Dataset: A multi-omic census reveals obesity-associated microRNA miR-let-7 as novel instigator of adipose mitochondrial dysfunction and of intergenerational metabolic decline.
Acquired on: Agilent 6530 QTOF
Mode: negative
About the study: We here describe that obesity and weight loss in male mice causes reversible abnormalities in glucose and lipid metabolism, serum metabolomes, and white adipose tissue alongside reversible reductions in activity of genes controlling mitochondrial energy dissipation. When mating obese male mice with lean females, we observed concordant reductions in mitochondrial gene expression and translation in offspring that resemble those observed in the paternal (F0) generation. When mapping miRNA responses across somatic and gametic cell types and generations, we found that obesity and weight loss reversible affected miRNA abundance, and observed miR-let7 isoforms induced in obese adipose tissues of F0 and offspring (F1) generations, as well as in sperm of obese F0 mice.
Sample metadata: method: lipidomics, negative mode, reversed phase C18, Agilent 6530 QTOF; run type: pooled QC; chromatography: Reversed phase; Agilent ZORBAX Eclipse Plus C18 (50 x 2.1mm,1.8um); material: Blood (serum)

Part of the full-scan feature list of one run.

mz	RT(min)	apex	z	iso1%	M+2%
423.122	14.17	1.2e3	-	-	-
155.031	14.18	1.8e3	-	-	-
547.021	14.18	1.4e3	-	-	-
457.002	14.18	1.3e3	-	-	-
303.002	14.18	1.1e3	-	-	-
101.020	14.19	2.0e3	-	-	-
422.134	14.19	1.6e3	-	-	-
620.028	14.19	1.3e3	-	-	-
569.003	14.19	1.3e3	-	-	-
373.202	14.19	1.2e3	-	-	-
322.987	14.19	1.1e3	-	-	-
212.097	14.20	1.3e3	-	-	-
478.993	14.20	1.1e3	-	-	-
265.149	14.21	1.6e3	-	-	-
303.004	14.21	1.4e3	-	-	-
138.026	14.21	1.2e3	-	-	-
909.035	14.21	1.2e3	-	-	-
282.253	14.22	1.6e3	-	-	-
486.993	14.22	1.3e3	-	-	-
1103.000	14.22	1.2e3	-	-	-
963.027	14.22	1.2e3	-	-	-
202.035	14.22	1.1e3	-	-	-
289.026	14.23	1.3e3	-	-	-
792.862	14.23	1.1e3	-	-	-
142.120	14.24	1.4e3	-	-	-
174.005	14.24	1.1e3	-	-	-
101.004	14.25	2.6e3	-	-	-
113.074	14.25	3.2e3	-	-	-
159.080	14.25	2.7e3	-	-	-
198.044	14.25	1.2e3	-	-	-
301.009	14.26	1.4e3	-	-	-
423.123	14.26	1.3e3	-	-	-
286.184	14.26	1.1e3	-	-	-
793.020	14.27	1.3e3	-	-	-
520.962	14.28	1.7e3	-	-	-
1029.024	14.28	1.4e3	-	-	-
239.003	14.28	1.3e3	-	-	-
457.006	14.28	1.2e3	-	-	-
758.031	14.28	1.2e3	-	-	-
1045.024	14.28	1.1e3	-	-	-
359.190	14.28	1.1e3	-	-	-
283.038	14.29	2.8e3	-	-	-
711.028	14.29	1.4e3	-	-	-
568.016	14.30	1.3e3	-	-	-
656.889	14.30	1.1e3	-	-	-
370.021	14.30	1.3e3	-	-	-
520.910	14.30	1.3e3	-	-	-
226.000	14.31	1.7e3	-	-	-
449.031	14.31	1.5e3	-	-	-
139.014	14.31	1.3e3	-	-	-
356.970	14.31	1.2e3	-	-	-
422.996	14.31	1.1e3	-	-	-
285.037	14.31	1.1e3	-	-	-
353.209	14.32	1.3e3	-	-	-
523.330	14.32	1.1e3	-	-	-
1079.983	14.33	2.2e3	-	-	-
769.006	14.33	1.9e3	-	-	-
711.023	14.34	1.5e3	-	-	-
531.019	14.34	1.3e3	-	-	-
581.395	14.35	1.2e3	-	-	-
446.983	14.35	3.1e3	-	-	-
341.111	14.35	1.8e3	-	-	-
487.309	14.35	1.6e3	-	-	-
486.997	14.35	1.4e3	-	-	-
963.036	14.35	1.2e3	-	-	-
202.074	14.36	1.3e3	-	-	-
219.011	14.36	1.2e3	-	-	-
233.034	14.37	1.2e3	-	-	-
327.115	14.38	1.2e3	-	-	-
384.179	14.38	1.1e3	-	-	-
218.012	14.40	2.3e3	-	-	-
181.072	14.40	1.4e3	-	-	-
139.010	14.40	1.4e3	-	-	-
198.045	14.41	1.3e3	-	-	-
